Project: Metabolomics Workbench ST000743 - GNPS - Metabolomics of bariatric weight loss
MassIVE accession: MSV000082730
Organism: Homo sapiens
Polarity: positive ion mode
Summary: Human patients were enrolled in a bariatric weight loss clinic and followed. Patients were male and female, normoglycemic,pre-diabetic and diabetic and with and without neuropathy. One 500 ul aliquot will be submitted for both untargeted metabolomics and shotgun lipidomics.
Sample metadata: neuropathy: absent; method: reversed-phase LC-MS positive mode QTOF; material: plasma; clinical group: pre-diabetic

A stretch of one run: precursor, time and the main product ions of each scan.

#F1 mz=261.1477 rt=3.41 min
59.0680(9), 71.9527(8), 98.9762(100), 99.9776(10), 140.0074(7), 141.0035(14), 142.0771(11), 159.0376(7), 160.0002(28), 160.0359(15), 201.0636(19)

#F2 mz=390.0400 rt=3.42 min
71.0838(7), 111.0417(12), 148.0946(4), 149.0167(4), 330.0157(5), 349.0606(21), 349.2431(75), 355.2181(43), 355.2430(16), 355.2755(57), 373.3178(100)

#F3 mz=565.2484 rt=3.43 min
159.0812(1), 175.0299(2), 223.0516(10), 241.0639(5), 271.1999(2), 279.1095(2), 279.1231(2), 287.1389(1), 287.1819(1), 433.3455(2), 453.0999(3), 453.1239(5), 509.1732(10), 509.1943(11), 521.2214(4), 529.5097(4), 530.4341(3), 548.3246(3), 548.4321(4), 565.2513(100)

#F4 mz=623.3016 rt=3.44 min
59.0617(7), 563.2231(1), 563.2429(1), 563.2920(2), 563.3216(1), 563.3517(2), 563.3885(1), 605.4528(3), 605.5222(1), 606.5057(2), 623.3055(100)

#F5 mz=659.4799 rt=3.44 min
89.0593(2), 133.0843(3), 161.1167(1), 175.0943(1), 177.1121(3), 199.1259(1), 221.1367(1), 265.1678(1), 341.3341(1), 353.2136(1), 385.3770(1), 397.2239(1), 524.8426(2), 599.4524(3), 618.1971(1), 623.4440(1), 650.9749(12), 657.3857(1), 659.4819(100)

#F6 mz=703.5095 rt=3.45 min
89.0597(2), 133.0840(1), 133.0924(1), 177.1068(3), 177.1209(1), 184.0739(6), 301.1422(15), 341.3412(3), 425.3272(6), 641.4556(3), 643.3195(1), 643.4286(8), 645.4172(4), 645.4530(4), 659.2979(1), 685.4720(3), 686.4960(1), 686.5367(3), 695.0035(16), 703.5129(100)

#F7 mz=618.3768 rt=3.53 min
71.0897(1), 88.1129(15), 89.0585(1), 133.0819(1), 333.1963(1), 338.2304(2), 340.2474(1), 359.1739(1), 441.3129(1), 455.3500(1), 531.2737(1), 557.9600(1), 558.3267(1), 558.3594(1), 582.4210(1), 600.4670(1), 601.4044(2), 601.4989(1), 609.9170(2), 609.9313(1), 609.9456(1), 618.3848(100)

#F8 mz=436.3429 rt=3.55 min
71.0852(1), 88.1126(1), 113.1313(1), 133.0860(1), 149.0228(28), 167.0337(5), 195.1301(1), 217.0566(3), 223.1678(2), 261.0417(5), 261.1471(2), 279.1565(4), 292.2302(1), 363.1902(1), 377.1276(12), 378.1500(1), 391.2874(39), 395.0976(2), 401.2229(1), 418.3762(2), 419.3057(1), 419.3226(1), 419.3767(11), 436.3450(100)

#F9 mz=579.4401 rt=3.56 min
301.1413(100), 543.4789(4), 561.4893(18), 579.4402(63)

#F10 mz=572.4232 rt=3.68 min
89.0608(5), 133.0933(5), 182.1849(4), 414.2629(16), 414.2922(6), 417.4182(3), 425.3159(8), 425.3422(6), 427.3902(9), 434.3447(12), 435.4087(4), 437.2809(4), 445.4035(100), 452.3420(10), 463.4200(96), 491.4775(19), 501.4658(7), 509.4814(6), 512.2936(4), 512.3691(10), 512.3965(5), 519.4150(5), 519.4423(4), 519.4691(11), 519.5002(4), 526.4835(5), 537.4343(11), 537.4906(21), 555.3218(5), 555.4230(7), 555.4685(91), 555.5114(4), 563.4072(19), 563.9119(27), 563.9358(8), 570.5972(4)

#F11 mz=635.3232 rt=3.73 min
59.0629(1), 163.1115(2), 219.1755(3), 223.0513(1), 241.1940(1), 243.1781(1), 271.2023(2), 279.1125(1), 305.0370(1), 335.1819(1), 355.2083(1), 361.1012(2), 411.0752(1), 467.1389(5), 523.2023(13), 579.2668(18), 618.4445(2), 633.2892(1), 635.3254(100)

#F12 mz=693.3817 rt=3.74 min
59.0620(3), 301.1421(4), 302.1446(4), 303.1448(2), 413.2669(6), 414.2679(12), 415.2774(11), 633.4290(1), 693.3776(100)

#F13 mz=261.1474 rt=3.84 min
59.0648(3), 98.9757(100), 99.9782(46), 139.0072(9), 139.9977(29), 140.0070(8), 141.0028(9), 144.9298(5), 158.9935(27), 159.0038(8), 159.0296(8), 159.9949(5), 160.0349(24), 201.0230(6), 201.0720(3), 220.1021(6), 226.1570(6), 243.1415(26)

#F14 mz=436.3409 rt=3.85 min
88.1119(2), 113.1292(1), 149.0228(30), 160.9890(1), 167.0336(5), 217.0468(2), 249.2059(1), 261.0434(3), 261.1399(1), 261.1504(2), 279.0529(1), 279.1568(4), 377.1211(5), 391.2844(41), 395.1093(2), 418.3781(6), 419.3113(4), 419.3557(3), 419.3861(1), 436.3441(100)

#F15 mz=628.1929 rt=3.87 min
207.0320(5), 223.0635(21), 241.0761(3), 267.0007(15), 281.0513(14), 297.0829(7), 341.0203(14), 355.0707(78), 371.1008(100), 389.1147(3), 429.0918(14), 445.1206(24), 593.1615(8), 611.1699(5), 628.1965(75)

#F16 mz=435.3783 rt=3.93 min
59.0629(1), 69.0712(1), 88.1139(3), 117.0156(1), 121.0944(2), 149.1318(1), 157.0839(1), 165.0328(1), 171.1130(1), 183.0379(1), 226.9994(1), 229.0059(1), 229.0172(1), 291.2299(2), 312.3015(1), 312.9066(1), 319.2602(2), 337.2768(1), 352.1552(1), 377.1414(4), 381.3510(1), 389.3695(1), 399.3278(1), 399.3464(1), 399.3671(2), 400.3370(2), 417.3164(1), 417.3732(25), 418.1631(2), 418.3575(1), 435.3814(100)

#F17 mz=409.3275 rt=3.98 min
71.0875(2), 113.1333(2), 149.0228(55), 150.0262(28), 167.0329(8), 168.0364(4), 262.1534(2), 279.1590(3), 280.1614(7), 391.2826(3), 391.3566(3), 392.2887(65), 409.3285(100)

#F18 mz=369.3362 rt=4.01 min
57.0710(2), 57.0765(4), 59.0614(8), 59.0668(3), 69.0699(2), 71.0876(2), 85.0635(9), 88.1106(11), 89.1194(7), 91.0550(3), 102.0884(4), 109.0992(2), 128.9503(5), 135.1136(3), 247.2391(4), 266.9807(13), 267.2723(3), 285.2766(6), 286.9466(4), 301.1411(17), 301.1685(2), 309.1222(5), 324.3290(100), 352.3237(5)

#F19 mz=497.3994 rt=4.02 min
59.0626(58), 155.1373(6), 184.0648(24), 184.0767(10), 377.1297(53), 415.2739(18), 415.2903(31), 437.0039(15), 437.2237(11), 437.2473(4), 437.2901(15), 441.3104(7), 462.3687(12), 479.3382(19), 479.4055(11), 480.3571(15), 480.3818(15), 480.4215(47), 480.4700(4), 497.3994(100)

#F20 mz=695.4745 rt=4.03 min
219.1746(43), 242.1139(4), 579.5153(3), 580.5420(100), 622.3989(5), 635.4017(3), 678.4469(23), 678.5034(4), 695.4792(55)

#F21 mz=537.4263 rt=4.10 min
59.0618(15), 225.1054(2), 282.0504(2), 477.3080(1), 501.4590(2), 501.4811(3), 502.4171(2), 537.4246(100)

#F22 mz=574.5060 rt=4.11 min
149.0235(30), 163.1505(2), 205.0861(21), 213.1812(2), 253.2926(2), 277.2159(3), 279.1612(63), 279.2321(4), 293.2882(3), 296.1902(3), 297.2781(3), 325.3076(3), 401.4163(5), 419.4230(26), 437.4370(64), 465.4334(35), 473.3663(3), 521.4482(10), 539.4246(3), 539.4643(24), 557.4713(100)

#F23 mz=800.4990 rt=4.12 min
59.0632(3), 102.1321(1), 113.1312(1), 149.0197(1), 149.0268(2), 150.0233(1), 167.0400(2), 168.0330(1), 184.0685(2), 261.1404(1), 262.1579(1), 279.1565(2), 280.1607(2), 391.2827(13), 392.2830(22), 393.2904(15), 410.2870(1), 410.3296(2), 413.2578(1), 414.2719(1), 429.2300(2), 738.3096(1), 740.3282(2), 740.4124(2), 740.4435(1), 782.5583(11), 800.4979(100)

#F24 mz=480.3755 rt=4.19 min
88.1125(100), 89.0733(4), 89.1147(40), 90.0917(5), 90.1222(3), 153.0624(3), 167.9911(16), 177.0898(2), 462.2338(4), 462.2487(7), 462.3654(3), 463.3744(5), 463.3955(3), 463.4090(8)

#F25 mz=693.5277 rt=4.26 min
59.0515(1), 115.1115(2), 173.1549(4), 175.1321(1), 231.1973(2), 291.2162(1), 301.1402(13), 302.1444(16), 303.1456(8), 347.2798(1), 405.3159(1), 413.2665(26), 414.2709(46), 415.2738(41), 463.3719(1), 482.3669(1), 596.4638(2), 633.3742(2), 633.4309(1), 633.4557(2), 649.4207(1), 685.0149(6), 685.5261(1), 691.3286(4), 693.5302(100)

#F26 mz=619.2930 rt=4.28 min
59.0629(1), 117.0113(2), 339.2492(2), 361.1615(1), 417.2256(1), 463.2032(1), 473.2896(1), 519.2576(1), 533.2195(2), 558.8860(1), 559.3633(1), 563.2382(4), 577.3411(1), 589.2822(13), 602.5193(1), 617.4232(1), 617.5123(1), 619.2987(100)

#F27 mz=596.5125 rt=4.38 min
89.0611(1), 133.0849(2), 177.1101(3), 245.2257(2), 253.2822(1), 263.2340(2), 279.2348(3), 281.2481(3), 283.2577(1), 298.2738(1), 309.1999(1), 317.1096(1), 318.1211(2), 341.3324(2), 385.3758(2), 407.3877(3), 417.3450(2), 419.3902(1), 515.4854(7), 525.4707(9), 533.4888(2), 536.3177(1), 543.4771(23), 561.4877(56), 578.4994(2), 579.4922(56), 596.5151(100)

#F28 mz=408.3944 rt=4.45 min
71.0868(3), 113.1330(3), 149.0230(100), 167.0332(15), 261.1476(4), 279.1593(11), 391.2838(74), 408.3926(4)

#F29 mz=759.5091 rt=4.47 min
184.0734(100), 185.0739(14), 219.1742(43), 266.9801(14), 655.3824(8), 701.4023(6), 742.4985(5), 742.5696(8), 757.1442(7)

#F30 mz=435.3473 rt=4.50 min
153.0545(3), 229.0012(3), 362.0981(3), 417.1558(2), 417.3923(2), 418.1628(100), 435.3451(39)
